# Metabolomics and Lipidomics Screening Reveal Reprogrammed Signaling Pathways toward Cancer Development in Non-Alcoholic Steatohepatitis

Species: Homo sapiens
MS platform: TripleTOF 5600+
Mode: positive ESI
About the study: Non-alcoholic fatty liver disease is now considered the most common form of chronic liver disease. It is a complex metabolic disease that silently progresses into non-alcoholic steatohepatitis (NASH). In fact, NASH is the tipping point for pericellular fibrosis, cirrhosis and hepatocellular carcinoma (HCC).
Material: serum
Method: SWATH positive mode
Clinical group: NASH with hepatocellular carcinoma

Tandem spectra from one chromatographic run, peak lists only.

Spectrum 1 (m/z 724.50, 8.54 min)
- (713.333) 1000
- (714.339) 390
- (715.335) 188
- (716.338) 63

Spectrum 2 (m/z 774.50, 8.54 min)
- (738.959) 183
- (739.473) 146
- (750.933) 142
- (751.446) 287
- (751.947) 184
- (752.127) 145
- (752.455) 250
- (752.956) 252
- (753.453) 305
- (753.973) 141
- (754.448) 138
- (755.446) 208
- (757.361) 1000
- (757.945) 174
- (758.359) 481
- (759.360) 305
- (760.798) 199
- (761.132) 166
- (761.464) 432
- (761.800) 398
- (762.133) 314
- (762.464) 275
- (765.461) 171
- (766.471) 396
- (766.798) 378
- (767.135) 591
- (767.470) 476
- (768.134) 144
- (768.462) 202
- (769.452) 180
- (769.935) 155
- (770.415) 160
- (770.474) 151
- (771.466) 164
- (771.809) 160
- (772.470) 171

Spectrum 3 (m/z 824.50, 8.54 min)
- (787.493) 446
- (787.991) 290
- (793.484) 601
- (793.983) 304
- (794.495) 665
- (794.994) 447
- (795.486) 346
- (798.488) 466
- (798.823) 356
- (799.496) 337
- (800.484) 324
- (801.484) 329
- (803.491) 410
- (803.819) 996
- (804.154) 978
- (804.485) 904
- (804.817) 551
- (806.476) 429
- (807.489) 539
- (807.993) 330
- (808.495) 1000
- (809.001) 466
- (809.495) 612
- (810.485) 571
- (811.502) 438
- (812.475) 284
- (813.484) 294
- (814.483) 345
- (815.489) 280
- (816.490) 772
- (817.003) 389
- (817.478) 327
- (818.471) 318
- (820.475) 328
- (821.500) 347
- (822.505) 403

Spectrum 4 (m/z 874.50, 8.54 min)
- (840.845) 417
- (841.180) 399
- (841.519) 544
- (842.523) 424
- (843.028) 729
- (843.526) 659
- (848.514) 353
- (849.029) 443
- (849.528) 625
- (850.028) 581
- (850.527) 656
- (851.516) 438
- (852.468) 312
- (854.500) 403
- (855.011) 302
- (856.022) 366
- (856.511) 420
- (858.525) 308
- (860.503) 362
- (862.495) 678
- (863.035) 298
- (863.426) 774
- (863.521) 345
- (864.031) 880
- (864.422) 1000
- (864.524) 841
- (865.037) 411
- (865.419) 483
- (868.510) 424
- (869.505) 502
- (869.851) 305
- (870.522) 466
- (871.522) 311
- (872.036) 418
- (872.535) 624
- (874.493) 406

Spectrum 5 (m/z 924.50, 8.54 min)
- (877.534) 154
- (897.549) 175
- (898.049) 134
- (898.557) 217
- (899.056) 210
- (901.534) 124
- (903.527) 198
- (904.562) 281
- (905.058) 335
- (905.563) 265
- (906.053) 188
- (906.555) 163
- (907.215) 211
- (907.451) 1000
- (908.462) 514
- (909.501) 311
- (909.902) 122
- (910.225) 167
- (910.538) 128
- (911.028) 167
- (911.555) 125
- (912.552) 166
- (913.569) 164
- (914.556) 151
- (914.881) 215
- (915.235) 154
- (915.553) 312
- (915.887) 145
- (917.530) 251
- (918.555) 270
- (919.063) 135
- (919.550) 409
- (920.056) 340
- (920.563) 329
- (921.566) 335
- (922.570) 222

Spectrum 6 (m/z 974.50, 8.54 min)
- (926.577) 207
- (927.563) 268
- (934.565) 373
- (935.074) 293
- (935.570) 293
- (938.548) 239
- (946.564) 227
- (947.231) 208
- (950.574) 222
- (951.248) 210
- (951.477) 562
- (951.553) 260
- (952.272) 259
- (952.499) 494
- (952.568) 216
- (953.081) 254
- (953.567) 457
- (954.094) 605
- (954.586) 535
- (955.098) 266
- (956.560) 278
- (957.548) 476
- (958.547) 310
- (958.912) 203
- (959.044) 204
- (959.536) 713
- (960.089) 335
- (960.567) 1000
- (961.088) 378
- (961.571) 353
- (965.897) 212
- (967.586) 217
- (968.891) 243
- (969.614) 266
- (971.085) 218
- (971.569) 256

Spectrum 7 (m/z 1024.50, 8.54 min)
- (975.608) 619
- (976.103) 410
- (982.093) 382
- (983.608) 477
- (984.087) 382
- (984.138) 413
- (984.602) 446
- (987.106) 384
- (990.606) 381
- (994.579) 446
- (1000.617) 465
- (1001.070) 449
- (1002.092) 450
- (1003.588) 481
- (1004.273) 402
- (1005.085) 468
- (1006.582) 1000
- (1007.089) 532
- (1007.556) 741
- (1008.070) 370
- (1008.636) 677
- (1009.131) 662
- (1009.614) 469
- (1010.575) 565
- (1011.582) 385
- (1013.569) 663
- (1014.067) 469
- (1014.580) 500
- (1015.613) 942
- (1016.123) 374
- (1016.572) 453
- (1017.596) 923
- (1021.046) 389
- (1021.568) 519
- (1022.074) 552
- (1022.631) 390

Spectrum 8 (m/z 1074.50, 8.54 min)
- (1031.166) 117
- (1048.950) 137
- (1049.609) 143
- (1050.092) 187
- (1050.468) 317
- (1050.575) 114
- (1051.127) 110
- (1051.470) 1000
- (1052.451) 267
- (1052.615) 168
- (1053.609) 118
- (1054.621) 798
- (1055.610) 626
- (1056.620) 392
- (1057.259) 134
- (1057.604) 174
- (1058.103) 182
- (1058.406) 649
- (1058.605) 124
- (1059.405) 456
- (1060.410) 317
- (1061.106) 108
- (1061.433) 129
- (1061.603) 179
- (1063.120) 173
- (1064.097) 129
- (1064.652) 169
- (1065.645) 119
- (1065.932) 119
- (1068.590) 314
- (1069.589) 239
- (1070.090) 110
- (1070.602) 986
- (1071.083) 194
- (1071.605) 696
- (1072.619) 384

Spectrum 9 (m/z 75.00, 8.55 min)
- (53.003) 85
- (53.041) 30
- (55.055) 43
- (56.052) 53
- (59.052) 1000
- (60.047) 91
- (60.081) 58
- (61.044) 74
- (65.039) 30
- (69.046) 210
- (72.079) 35

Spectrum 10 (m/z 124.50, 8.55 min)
- (55.053) 80
- (58.064) 572
- (59.048) 240
- (59.071) 182
- (60.049) 63
- (65.038) 165
- (66.041) 39
- (67.053) 39
- (70.064) 42
- (72.079) 32
- (73.064) 204
- (77.038) 89
- (78.034) 41
- (79.052) 33
- (81.070) 79
- (84.959) 62
- (89.061) 89
- (91.053) 77
- (92.049) 52
- (95.049) 39
- (97.065) 60
- (107.080) 35
- (108.081) 60
- (109.007) 46
- (109.073) 42
- (109.099) 35
- (113.100) 39
- (114.091) 36
- (115.056) 58
- (115.074) 44
- (117.078) 45
- (118.084) 1000
- (119.088) 48
- (120.078) 34
- (121.028) 108
- (122.095) 67

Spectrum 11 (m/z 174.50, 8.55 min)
- (55.053) 172
- (67.054) 244
- (73.063) 184
- (77.038) 364
- (84.959) 274
- (88.019) 210
- (91.054) 221
- (105.069) 356
- (107.049) 291
- (107.082) 274
- (117.061) 295
- (118.082) 305
- (120.076) 344
- (121.028) 236
- (130.064) 424
- (133.063) 239
- (135.042) 895
- (141.075) 177
- (143.083) 237
- (145.086) 178
- (147.105) 181
- (149.022) 1000
- (149.119) 215
- (151.090) 202
- (152.063) 305
- (153.128) 184
- (154.109) 183
- (155.103) 246
- (156.075) 237
- (158.098) 197
- (159.074) 312
- (160.106) 219
- (162.114) 263
- (163.036) 497
- (170.091) 377
- (172.135) 260

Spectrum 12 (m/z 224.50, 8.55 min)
- (57.070) 113
- (69.071) 136
- (77.039) 155
- (79.055) 111
- (91.055) 295
- (93.070) 237
- (117.064) 115
- (119.050) 112
- (119.084) 116
- (121.064) 200
- (133.106) 179
- (135.045) 120
- (135.118) 140
- (145.103) 180
- (149.025) 898
- (158.028) 148
- (159.066) 220
- (165.053) 260
- (168.067) 124
- (173.080) 210
- (177.059) 132
- (177.125) 302
- (195.135) 134
- (197.150) 129
- (203.141) 131
- (205.161) 1000
- (206.164) 184
- (209.151) 113
- (211.143) 226
- (212.150) 144
- (214.091) 135
- (217.110) 267
- (217.163) 110
- (219.176) 132
- (220.186) 348
- (222.110) 270

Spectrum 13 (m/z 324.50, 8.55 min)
- (69.034) 106
- (87.044) 177
- (89.060) 926
- (112.896) 155
- (120.082) 536
- (121.084) 120
- (133.086) 1000
- (134.092) 141
- (171.143) 103
- (173.080) 103
- (177.113) 472
- (195.125) 110
- (197.109) 100
- (199.122) 132
- (213.108) 133
- (219.125) 136
- (221.140) 227
- (241.100) 205
- (261.139) 156
- (273.126) 117
- (283.173) 128
- (287.108) 172
- (296.185) 674
- (296.688) 190
- (297.190) 158
- (304.697) 137
- (305.167) 186
- (305.200) 124
- (311.305) 107
- (313.158) 207
- (315.153) 280
- (316.181) 493
- (316.682) 186
- (317.118) 259

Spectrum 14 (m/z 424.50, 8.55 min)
- (89.058) 483
- (133.085) 667
- (149.023) 163
- (175.099) 150
- (177.113) 360
- (195.124) 144
- (201.115) 141
- (207.032) 158
- (221.087) 198
- (263.149) 135
- (293.178) 154
- (295.099) 155
- (341.019) 222
- (369.116) 147
- (386.145) 144
- (391.226) 158
- (396.239) 198
- (396.751) 179
- (399.270) 146
- (403.240) 186
- (405.759) 276
- (406.251) 134
- (407.168) 215
- (407.235) 134
- (408.247) 134
- (409.185) 412
- (410.196) 202
- (411.240) 183
- (413.235) 1000
- (413.738) 196
- (415.254) 503
- (416.243) 231
- (418.202) 164
- (419.197) 156
- (419.246) 136
- (421.753) 267

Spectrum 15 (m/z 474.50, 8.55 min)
- (89.061) 435
- (133.086) 593
- (147.065) 210
- (177.114) 282
- (195.123) 244
- (221.085) 198
- (281.053) 197
- (341.017) 707
- (342.022) 225
- (343.014) 177
- (369.122) 283
- (429.086) 643
- (430.099) 272
- (435.252) 732
- (435.754) 375
- (443.274) 272
- (443.764) 335
- (444.269) 314
- (445.118) 1000
- (446.120) 403
- (447.118) 333
- (452.284) 332
- (452.780) 213
- (453.214) 228
- (454.227) 284
- (455.250) 174
- (457.264) 775
- (457.767) 295
- (459.281) 525
- (460.288) 358
- (461.293) 815
- (461.795) 282
- (462.297) 252
- (465.777) 391
- (466.277) 227
- (472.286) 220

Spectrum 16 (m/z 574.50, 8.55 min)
- (89.059) 88
- (133.084) 192
- (177.110) 133
- (221.136) 42
- (265.165) 31
- (309.190) 34
- (543.299) 96
- (544.302) 30
- (547.333) 505
- (548.335) 174
- (549.338) 39
- (550.336) 31
- (555.278) 42
- (556.354) 36
- (560.328) 130
- (561.332) 48
- (562.352) 51
- (562.689) 40
- (563.356) 63
- (563.860) 36
- (564.357) 1000
- (565.224) 34
- (565.361) 375
- (566.359) 130
- (567.014) 32
- (567.355) 34
- (569.261) 52
- (569.310) 85
- (570.348) 98
- (571.359) 53
- (572.362) 231
- (572.860) 136

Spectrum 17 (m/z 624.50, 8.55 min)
- (89.059) 125
- (131.071) 33
- (133.085) 333
- (134.088) 36
- (177.112) 214
- (221.139) 66
- (265.166) 58
- (309.191) 44
- (353.217) 38
- (355.071) 37
- (397.242) 32
- (503.305) 35
- (547.331) 47
- (587.330) 145
- (588.333) 48
- (591.360) 839
- (592.365) 333
- (593.367) 86
- (604.359) 213
- (605.363) 87
- (608.384) 1000
- (609.391) 649
- (610.188) 46
- (610.390) 231
- (611.193) 34
- (611.395) 56
- (613.342) 238
- (614.348) 77
- (615.343) 30
- (619.384) 34
- (622.370) 42

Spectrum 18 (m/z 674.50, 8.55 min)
- (89.059) 45
- (133.084) 124
- (155.069) 45
- (177.110) 81
- (305.158) 31
- (393.210) 30
- (587.320) 38
- (631.349) 35
- (650.391) 77
- (650.740) 30
- (652.403) 32
- (653.331) 93
- (655.275) 58
- (655.409) 32
- (655.762) 41
- (657.375) 40
- (669.308) 1000
- (670.312) 296
- (671.310) 172
- (672.308) 70

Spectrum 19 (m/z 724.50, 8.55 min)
- (713.332) 1000
- (714.338) 342
- (715.337) 202
- (716.339) 62

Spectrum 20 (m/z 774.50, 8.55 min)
- (738.965) 234
- (739.465) 135
- (750.949) 201
- (751.448) 317
- (751.958) 212
- (752.453) 190
- (752.971) 183
- (753.457) 210
- (756.128) 146
- (756.943) 151
- (757.364) 1000
- (757.945) 176
- (758.221) 158
- (758.363) 522
- (759.225) 141
- (759.378) 166
- (760.467) 153
- (760.795) 156
- (761.125) 159
- (761.471) 543
- (761.806) 336
- (762.136) 285
- (762.466) 257
- (763.444) 240
- (764.455) 139
- (765.461) 214
- (766.469) 324
- (766.804) 400
- (767.135) 682
- (767.468) 602
- (767.801) 187
- (768.460) 231
- (769.441) 224
- (770.473) 190
- (771.463) 147
- (771.803) 157

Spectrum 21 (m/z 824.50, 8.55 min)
- (787.490) 289
- (787.995) 400
- (793.495) 527
- (793.994) 326
- (794.492) 696
- (794.997) 415
- (795.491) 331
- (798.491) 550
- (798.832) 459
- (799.172) 275
- (800.478) 264
- (801.489) 363
- (802.486) 268
- (803.491) 371
- (803.828) 771
- (804.163) 913
- (804.490) 1000
- (804.831) 390
- (805.478) 269
- (806.477) 281
- (807.487) 429
- (808.497) 793
- (809.002) 506
- (809.174) 312
- (809.492) 478
- (810.504) 479
- (811.492) 327
- (812.501) 261
- (813.491) 338
- (814.493) 262
- (816.491) 558
- (817.481) 556
- (818.485) 347
- (819.427) 351
- (821.506) 324
- (822.503) 328

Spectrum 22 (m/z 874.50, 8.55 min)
- (841.183) 319
- (841.517) 281
- (842.525) 358
- (843.022) 617
- (843.519) 351
- (844.033) 266
- (849.029) 312
- (849.523) 549
- (850.025) 375
- (850.524) 609
- (851.029) 321
- (851.520) 321
- (853.491) 390
- (854.504) 454
- (855.028) 283
- (856.518) 366
- (857.521) 376
- (858.040) 273
- (860.512) 387
- (862.006) 347
- (862.494) 608
- (863.019) 358
- (863.421) 1000
- (863.520) 343
- (864.034) 549
- (864.421) 899
- (864.509) 555
- (865.407) 397
- (865.504) 270
- (868.520) 354
- (869.495) 621
- (870.522) 365
- (871.019) 266
- (872.038) 503
- (872.529) 632
- (872.872) 277

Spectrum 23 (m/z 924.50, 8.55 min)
- (885.527) 166
- (898.062) 170
- (898.567) 188
- (899.561) 150
- (900.545) 126
- (902.528) 206
- (903.006) 135
- (903.547) 305
- (904.569) 200
- (905.057) 233
- (905.550) 365
- (906.066) 159
- (906.559) 218
- (906.881) 151
- (907.066) 127
- (907.451) 1000
- (907.549) 128
- (908.464) 525
- (909.523) 274
- (910.472) 186
- (911.550) 189
- (912.533) 207
- (914.563) 201
- (914.891) 202
- (915.229) 166
- (915.558) 270
- (916.534) 251
- (917.551) 178
- (918.553) 257
- (919.057) 181
- (919.560) 309
- (920.073) 282
- (920.261) 145
- (920.572) 259
- (921.441) 125
- (921.586) 232

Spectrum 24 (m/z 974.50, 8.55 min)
- (921.589) 153
- (946.222) 131
- (949.550) 147
- (950.574) 148
- (951.248) 160
- (951.474) 1000
- (951.582) 293
- (952.037) 151
- (952.259) 219
- (952.486) 445
- (953.473) 260
- (953.569) 208
- (954.096) 224
- (954.592) 152
- (955.576) 128
- (957.057) 140
- (957.539) 280
- (958.551) 244
- (959.037) 213
- (959.542) 563
- (960.103) 221
- (960.563) 329
- (961.110) 180
- (961.527) 136
- (961.604) 193
- (962.108) 169
- (966.083) 169
- (966.597) 161
- (969.079) 197
- (971.554) 201

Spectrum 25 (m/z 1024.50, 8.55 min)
- (983.598) 458
- (984.085) 402
- (994.590) 533
- (1001.599) 406
- (1002.592) 555
- (1003.257) 443
- (1003.510) 388
- (1004.270) 574
- (1005.591) 371
- (1006.311) 441
- (1006.572) 630
- (1008.107) 405
- (1008.577) 816
- (1008.948) 442
- (1009.597) 521
- (1010.622) 482
- (1011.142) 627
- (1011.595) 613
- (1012.567) 651
- (1012.623) 541
- (1013.065) 800
- (1013.595) 708
- (1014.068) 593
- (1014.598) 689
- (1015.111) 614
- (1015.572) 559
- (1015.625) 446
- (1016.619) 1000
- (1017.638) 779
- (1019.539) 391
- (1020.575) 410
- (1021.049) 522
- (1021.602) 578
- (1022.100) 837
- (1022.559) 466

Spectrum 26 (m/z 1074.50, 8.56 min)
- (1034.554) 186
- (1035.088) 137
- (1038.640) 131
- (1039.119) 270
- (1046.609) 113
- (1050.472) 441
- (1051.488) 649
- (1052.479) 265
- (1053.638) 138
- (1053.932) 157
- (1054.615) 661
- (1055.078) 226
- (1055.626) 601
- (1056.608) 170
- (1057.568) 215
- (1057.634) 158
- (1058.410) 645
- (1058.626) 132
- (1059.401) 520
- (1060.392) 506
- (1060.596) 234
- (1061.591) 139
- (1062.557) 138
- (1063.124) 126
- (1063.657) 114
- (1064.158) 208
- (1064.616) 146
- (1065.140) 133
- (1067.596) 126
- (1068.616) 298
- (1069.113) 216
- (1069.626) 260
- (1070.118) 261
- (1070.613) 1000
- (1071.613) 535
- (1072.045) 114

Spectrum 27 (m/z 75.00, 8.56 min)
- (53.000) 101
- (55.054) 90
- (58.879) 41
- (59.050) 1000
- (60.043) 94
- (61.029) 101
- (69.044) 236
- (70.063) 83
- (72.080) 40

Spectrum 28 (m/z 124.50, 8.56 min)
- (53.040) 51
- (55.053) 79
- (58.066) 430
- (59.050) 338
- (59.073) 140
- (60.045) 43
- (65.039) 122
- (67.056) 43
- (70.065) 78
- (72.080) 179
- (73.065) 210
- (77.041) 113
- (79.055) 114
- (80.049) 47
- (81.071) 56
- (91.055) 104
- (92.055) 48
- (93.032) 57
- (93.066) 64
- (100.077) 63
- (103.055) 74
- (106.070) 48
- (107.079) 89
- (108.080) 69
- (109.012) 69
- (110.070) 48
- (111.076) 48
- (113.073) 53
- (114.095) 81
- (117.098) 59
- (118.087) 1000
- (119.092) 106
- (120.077) 62
- (121.029) 139
- (122.055) 65
- (122.098) 124

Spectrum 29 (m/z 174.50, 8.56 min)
- (55.055) 244
- (59.049) 294
- (65.039) 352
- (67.055) 448
- (73.064) 463
- (77.039) 327
- (79.056) 444
- (81.071) 382
- (83.050) 261
- (84.960) 333
- (91.054) 344
- (105.070) 338
- (107.051) 628
- (109.098) 444
- (111.117) 312
- (115.057) 376
- (117.070) 367
- (118.085) 323
- (121.096) 279
- (123.086) 318
- (128.065) 239
- (133.066) 343
- (134.064) 320
- (135.044) 1000
- (135.101) 530
- (136.090) 270
- (145.094) 279
- (149.023) 831
- (150.025) 234
- (157.088) 292
- (158.100) 561
- (159.072) 240
- (162.116) 323
- (163.041) 434
- (171.109) 248
- (171.142) 277

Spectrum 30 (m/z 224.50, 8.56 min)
- (69.071) 170
- (77.039) 204
- (91.056) 141
- (93.069) 202
- (111.119) 153
- (117.070) 106
- (119.086) 129
- (121.067) 178
- (123.082) 112
- (128.065) 206
- (129.069) 150
- (135.122) 126
- (145.103) 183
- (147.105) 137
- (149.025) 907
- (153.090) 116
- (155.076) 138
- (159.068) 281
- (165.056) 308
- (173.087) 137
- (175.150) 124
- (177.057) 130
- (203.147) 107
- (205.160) 1000
- (206.166) 156
- (207.168) 131
- (211.146) 137
- (212.163) 147
- (214.092) 177
- (217.107) 309
- (217.169) 109
- (219.174) 175
- (220.183) 256
- (221.098) 149
- (221.185) 140
- (222.117) 171
